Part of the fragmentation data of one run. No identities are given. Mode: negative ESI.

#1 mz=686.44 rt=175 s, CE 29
610.41 [5]
654.34 [100]
655.32 [33]

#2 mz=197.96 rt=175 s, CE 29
180.90 [100]

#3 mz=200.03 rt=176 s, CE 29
181.92 [27]
182.98 [100]

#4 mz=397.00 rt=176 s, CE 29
197.95 [100]

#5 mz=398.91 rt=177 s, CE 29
198.07 [100]
199.04 [47]
199.92 [38]

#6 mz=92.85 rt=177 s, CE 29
91.78 [16]
92.80 [100]

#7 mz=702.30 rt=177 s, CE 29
487.32 [29]
488.41 [5]
517.27 [3]
519.26 [43]
520.27 [9]
582.30 [5]
608.41 [5]
626.39 [77]
627.38 [21]
640.34 [5]
652.38 [4]
658.33 [6]
670.35 [100]
671.40 [27]
684.33 [34]
685.45 [11]

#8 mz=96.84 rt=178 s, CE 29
52.75 [3]
96.71 [100]

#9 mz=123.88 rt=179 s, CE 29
59.73 [6]
61.71 [100]
78.76 [7]
79.61 [94]
104.04 [6]
104.88 [12]
123.87 [45]

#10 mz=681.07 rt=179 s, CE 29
357.23 [9]
519.17 [100]

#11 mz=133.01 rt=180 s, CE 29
114.93 [4]
132.88 [100]

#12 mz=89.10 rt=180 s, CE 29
70.90 [1]
88.71 [100]

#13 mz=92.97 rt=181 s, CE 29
61.02 [1]
92.75 [100]

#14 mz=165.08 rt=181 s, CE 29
59.86 [5]
72.81 [4]
73.87 [23]
74.80 [31]
75.89 [15]
83.61 [4]
84.76 [4]
86.58 [11]
88.75 [5]
90.90 [3]
91.99 [4]
92.84 [22]
99.84 [7]
100.77 [18]
101.86 [22]
102.84 [13]
105.96 [4]
117.96 [11]
119.00 [12]
120.05 [11]
120.83 [34]
121.87 [7]
131.85 [12]
132.93 [25]
133.80 [7]
134.95 [5]
135.95 [27]
136.93 [100]
137.92 [9]
145.68 [5]
146.86 [73]
147.89 [9]
148.83 [46]
149.77 [6]
164.96 [25]

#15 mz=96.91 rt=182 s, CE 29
52.73 [3]
96.85 [100]

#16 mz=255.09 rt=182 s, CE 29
211.18 [5]
212.10 [27]
213.12 [4]
239.88 [100]
241.05 [17]
255.09 [69]

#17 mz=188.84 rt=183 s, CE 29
144.82 [100]

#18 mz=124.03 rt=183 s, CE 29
61.73 [100]
79.06 [16]
79.68 [61]
103.92 [3]
104.78 [6]
123.78 [37]

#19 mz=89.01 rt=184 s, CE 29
87.96 [26]
88.78 [100]

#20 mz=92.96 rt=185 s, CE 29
91.81 [12]
92.70 [100]

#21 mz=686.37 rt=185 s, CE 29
610.38 [4]
654.38 [100]
655.35 [25]

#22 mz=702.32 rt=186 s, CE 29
487.30 [30]
488.31 [4]
517.20 [4]
519.29 [27]
520.24 [5]
608.40 [4]
626.43 [100]
627.51 [16]
640.24 [3]
658.38 [4]
670.34 [85]
671.43 [18]
684.36 [35]
685.36 [8]

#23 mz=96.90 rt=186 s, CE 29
52.77 [3]
96.70 [100]

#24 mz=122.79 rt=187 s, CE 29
59.83 [4]
61.01 [1]
77.96 [6]
79.89 [1]
94.11 [1]
103.79 [4]
104.73 [7]
122.77 [100]

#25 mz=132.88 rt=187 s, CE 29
88.91 [1]
100.88 [1]
114.72 [5]
132.99 [100]

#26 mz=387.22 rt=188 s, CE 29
112.88 [4]
118.97 [6]
142.78 [12]
158.88 [8]
160.98 [100]
178.79 [53]
188.97 [4]
206.91 [49]
224.97 [45]
328.97 [4]
369.19 [4]

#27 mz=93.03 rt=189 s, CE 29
60.92 [1]
92.69 [100]

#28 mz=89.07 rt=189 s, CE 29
74.95 [1]
88.72 [100]

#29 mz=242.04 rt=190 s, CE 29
224.80 [100]
225.84 [8]

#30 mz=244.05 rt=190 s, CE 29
225.83 [10]
226.89 [100]
227.87 [8]

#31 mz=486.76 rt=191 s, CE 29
224.94 [5]
226.95 [4]
241.94 [100]
242.91 [10]
243.89 [82]

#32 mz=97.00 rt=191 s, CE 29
52.81 [100]

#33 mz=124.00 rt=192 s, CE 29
59.71 [4]
61.80 [100]
79.10 [16]
79.76 [58]
104.99 [9]
123.87 [48]

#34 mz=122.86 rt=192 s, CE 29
58.74 [3]
59.73 [3]
77.89 [2]
92.08 [1]
93.95 [2]
103.78 [4]
104.97 [3]
105.87 [1]
122.75 [100]

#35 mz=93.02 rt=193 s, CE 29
59.96 [1]
92.81 [100]

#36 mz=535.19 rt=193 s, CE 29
503.19 [100]
504.22 [6]
517.31 [9]

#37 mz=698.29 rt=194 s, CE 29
666.40 [100]
667.39 [29]

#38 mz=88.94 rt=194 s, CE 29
71.01 [1]
88.73 [100]

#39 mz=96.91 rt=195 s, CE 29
52.75 [3]
96.75 [100]

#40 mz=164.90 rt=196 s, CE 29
59.75 [9]
60.73 [7]
73.94 [23]
74.85 [21]
75.83 [7]
83.90 [3]
84.89 [4]
86.86 [13]
90.95 [6]
92.04 [5]
92.94 [10]
99.68 [5]
100.81 [17]
101.83 [19]
102.77 [14]
103.84 [4]
104.79 [5]
105.89 [10]
117.10 [4]
117.84 [8]
118.81 [6]
119.82 [10]
120.86 [29]
121.71 [5]
132.60 [42]
135.67 [26]
136.91 [100]
145.96 [4]
146.83 [89]
148.82 [74]
150.01 [11]
164.94 [36]

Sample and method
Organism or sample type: Nicotiana tabacum
Material: leaf
Method: LC-MS negative ion mode, Thermo LTQ
Strain: White Burley
Data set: M-CMV infected Nicotiana tabacum
Accession: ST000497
